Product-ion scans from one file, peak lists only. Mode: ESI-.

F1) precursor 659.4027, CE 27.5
| m/z | rel. int. |
|---|---|
| 155.0704 | 100 |
| 503.3228 | 25 |
| 521.3332 | 25 |
| 169.0134 | 11 |
| 71.0126 | 9 |
| 209.1177 | 9 |
| 125.0233 | 9 |
| 59.0125 | 8 |
| 101.0233 | 8 |
| 111.0804 | 8 |
| 123.0078 | 7 |
| 359.2796 | 6 |
| 109.0647 | 5 |
| 137.0600 | 5 |
| 210.1213 | 5 |
| 156.0735 | 5 |
| 113.0235 | 4 |
| 151.0028 | 4 |
| 85.0281 | 4 |
| 83.0488 | 4 |
| 93.0700 | 4 |
| 504.3260 | 4 |
| 125.0598 | 4 |
| 57.0334 | 3 |
| 73.0282 | 3 |
| 299.9907 | 3 |
| 211.1332 | 3 |
| 83.0127 | 3 |

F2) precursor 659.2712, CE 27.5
| m/z | rel. int. |
|---|---|
| 155.0704 | 100 |
| 311.0926 | 44 |
| 341.1392 | 41 |
| 326.1156 | 22 |
| 71.0125 | 22 |
| 283.0978 | 19 |
| 59.0125 | 16 |
| 197.0813 | 15 |
| 113.0232 | 14 |
| 161.0600 | 13 |
| 139.0756 | 12 |
| 101.0232 | 11 |
| 169.0130 | 8 |
| 133.0650 | 8 |
| 111.0805 | 7 |
| 121.0645 | 7 |
| 89.0231 | 7 |
| 173.0595 | 7 |
| 85.0282 | 6 |
| 156.0736 | 6 |
| 125.0232 | 5 |
| 223.0962 | 5 |
| 325.1068 | 5 |
| 119.0336 | 5 |
| 179.0704 | 5 |
| 295.0999 | 5 |
| 143.0494 | 5 |
| 147.0803 | 5 |

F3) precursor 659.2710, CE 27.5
| m/z | rel. int. |
|---|---|
| 503.1924 | 100 |
| 155.0704 | 91 |
| 521.2025 | 57 |
| 359.1497 | 36 |
| 59.0125 | 22 |
| 71.0125 | 20 |
| 344.1263 | 17 |
| 85.0283 | 14 |
| 504.1958 | 13 |
| 113.0232 | 10 |
| 341.1393 | 10 |
| 111.0805 | 10 |
| 313.1076 | 7 |
| 101.0232 | 7 |
| 109.0285 | 7 |
| 295.0965 | 7 |
| 522.2056 | 7 |
| 326.1151 | 7 |
| 89.0231 | 6 |
| 109.0649 | 6 |
| 311.0935 | 6 |
| 299.0923 | 5 |
| 329.1393 | 5 |
| 241.0508 | 5 |
| 173.0596 | 5 |
| 137.0597 | 5 |
| 57.0333 | 4 |
| 95.0126 | 4 |

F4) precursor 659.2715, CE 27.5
| m/z | rel. int. |
|---|---|
| 155.0705 | 100 |
| 503.1925 | 90 |
| 521.2029 | 57 |
| 359.1498 | 34 |
| 71.0126 | 18 |
| 59.0125 | 15 |
| 344.1268 | 15 |
| 504.1951 | 11 |
| 111.0805 | 10 |
| 113.0233 | 10 |
| 85.0283 | 9 |
| 341.1383 | 8 |
| 101.0231 | 7 |
| 522.2065 | 7 |
| 241.0511 | 6 |
| 89.0231 | 5 |
| 109.0286 | 5 |
| 137.0595 | 5 |
| 311.0946 | 5 |
| 313.1083 | 5 |
| 109.0647 | 4 |
| 326.1143 | 4 |
| 173.0602 | 4 |
| 156.0740 | 4 |
| 159.0444 | 4 |
| 93.0698 | 3 |
| 360.1538 | 3 |
| 295.0978 | 3 |

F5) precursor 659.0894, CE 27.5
| m/z | rel. int. |
|---|---|
| 285.0404 | 100 |
| 283.0459 | 13 |
| 169.0135 | 11 |
| 59.0125 | 9 |
| 71.0126 | 9 |
| 89.0231 | 9 |
| 229.0501 | 8 |
| 151.0029 | 7 |
| 257.0457 | 7 |
| 125.0234 | 6 |
| 286.0442 | 6 |
| 101.0232 | 5 |
| 107.0128 | 4 |
| 569.0944 | 4 |
| 88.9869 | 4 |
| 119.0339 | 4 |
| 113.0233 | 3 |
| 123.0079 | 3 |
| 300.9990 | 2 |
| 163.0026 | 2 |
| 185.0600 | 2 |
| 187.0394 | 2 |

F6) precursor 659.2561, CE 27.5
| m/z | rel. int. |
|---|---|
| 59.0125 | 100 |
| 389.1608 | 34 |
| 225.0764 | 27 |
| 437.1814 | 20 |
| 116.9274 | 19 |
| 195.0657 | 19 |
| 165.0185 | 14 |
| 179.0343 | 10 |
| 180.0421 | 9 |
| 374.1384 | 6 |
| 359.1140 | 4 |
| 210.0533 | 4 |
| 390.1630 | 3 |
| 194.0576 | 3 |
| 211.0965 | 3 |
| 196.0725 | 3 |
| 99.9249 | 2 |
| 169.0135 | 2 |
| 181.0503 | 2 |
| 438.1867 | 2 |
| 137.0238 | 2 |

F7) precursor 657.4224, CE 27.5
| m/z | rel. int. |
|---|---|
| 495.3693 | 100 |
| 150.0678 | 59 |
| 179.1071 | 32 |
| 496.3729 | 15 |
| 480.3453 | 13 |
| 164.0835 | 9 |
| 163.0757 | 9 |
| 209.1179 | 8 |
| 169.0134 | 7 |
| 211.1335 | 7 |
| 149.0599 | 6 |
| 494.3624 | 5 |
| 125.0235 | 5 |
| 123.0078 | 5 |
| 178.0990 | 3 |
| 151.0029 | 3 |
| 151.0708 | 3 |
| 59.0126 | 2 |

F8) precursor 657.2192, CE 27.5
| m/z | rel. int. |
|---|---|
| 657.2189 | 100 |
| 169.0135 | 28 |
| 125.0235 | 26 |
| 183.0293 | 19 |
| 107.0128 | 14 |
| 123.0077 | 11 |
| 139.0392 | 9 |
| 168.0057 | 9 |
| 521.2028 | 7 |
| 140.0107 | 6 |
| 59.0125 | 6 |
| 139.0028 | 5 |
| 124.0157 | 5 |
| 71.0126 | 4 |
| 96.9589 | 4 |
| 111.0079 | 4 |
| 135.0439 | 4 |
| 95.0128 | 3 |
| 359.1498 | 3 |
| 136.9868 | 3 |
| 151.0024 | 3 |
| 497.1460 | 3 |
| 109.0282 | 2 |
| 153.0547 | 2 |
| 166.9976 | 2 |
| 465.1198 | 2 |
| 101.0232 | 2 |
| 88.9869 | 2 |

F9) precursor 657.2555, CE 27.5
| m/z | rel. int. |
|---|---|
| 151.0391 | 100 |
| 136.0156 | 89 |
| 357.1343 | 76 |
| 155.0704 | 40 |
| 169.0136 | 8 |
| 125.0234 | 8 |
| 71.0126 | 8 |
| 209.1177 | 8 |
| 358.1379 | 7 |
| 121.0286 | 5 |
| 313.0558 | 5 |
| 211.1339 | 5 |
| 342.1115 | 5 |
| 152.0427 | 4 |
| 59.0124 | 4 |
| 101.0233 | 3 |
| 343.0461 | 3 |
| 113.0234 | 3 |
| 161.0446 | 3 |
| 312.9998 | 3 |
| 328.0215 | 3 |
| 137.0224 | 3 |
| 137.0596 | 3 |
| 111.0804 | 3 |
| 109.0650 | 2 |
| 122.0365 | 2 |
| 123.0078 | 2 |
| 210.1215 | 2 |

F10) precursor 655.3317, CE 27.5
| m/z | rel. int. |
|---|---|
| 59.0125 | 100 |
| 141.0162 | 63 |
| 211.1335 | 38 |
| 207.1021 | 29 |
| 225.1130 | 22 |
| 655.3339 | 17 |
| 637.3260 | 13 |
| 209.1175 | 12 |
| 275.0624 | 11 |
| 391.1973 | 9 |
| 78.9577 | 9 |
| 61.9870 | 8 |
| 71.0125 | 7 |
| 535.2756 | 6 |
| 401.2333 | 6 |
| 461.2055 | 5 |
| 183.1374 | 5 |
| 419.2413 | 4 |
| 235.0808 | 4 |
| 277.2181 | 4 |
| 163.1121 | 4 |
| 125.0235 | 4 |
| 253.0907 | 4 |
| 383.2238 | 4 |
| 526.3936 | 4 |
| 179.1688 | 4 |
| 555.8141 | 4 |
| 101.0234 | 3 |

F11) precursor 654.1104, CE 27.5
| m/z | rel. int. |
|---|---|
| 654.1087 | 100 |
| 299.0197 | 91 |
| 300.0268 | 82 |
| 271.0232 | 71 |
| 322.0352 | 70 |
| 463.0885 | 63 |
| 502.0990 | 58 |
| 339.0384 | 50 |
| 301.0347 | 48 |
| 169.0132 | 48 |
| 190.0134 | 38 |
| 614.0914 | 34 |
| 340.0451 | 33 |
| 125.0233 | 33 |
| 151.0028 | 26 |
| 178.9982 | 24 |
| 294.0401 | 24 |
| 295.0244 | 19 |
| 255.0294 | 17 |
| 243.0297 | 16 |
| 96.9590 | 15 |
| 208.0244 | 15 |
| 137.0231 | 14 |
| 352.0669 | 13 |
| 272.0295 | 12 |
| 123.0073 | 12 |
| 163.0026 | 11 |
| 587.1031 | 11 |

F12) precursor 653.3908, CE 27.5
| m/z | rel. int. |
|---|---|
| 653.3917 | 100 |
| 150.0678 | 90 |
| 491.3377 | 51 |
| 179.1071 | 42 |
| 311.2228 | 23 |
| 164.0834 | 21 |
| 163.0758 | 13 |
| 490.3300 | 7 |
| 473.3264 | 7 |
| 492.3391 | 6 |
| 149.0597 | 6 |
| 59.0125 | 6 |
| 476.3136 | 5 |
| 71.0125 | 3 |
| 151.0712 | 3 |
| 505.3536 | 3 |
| 312.2265 | 3 |
| 89.0234 | 3 |
| 533.3503 | 3 |
| 180.1101 | 2 |
| 85.0283 | 2 |
| 135.0810 | 2 |
| 162.0675 | 2 |

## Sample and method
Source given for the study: Triadica sebifera
Mass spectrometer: Q Exactive
Dataset: Reference metabolome of Triadica sebifera, several tissues, redundant spectra removed
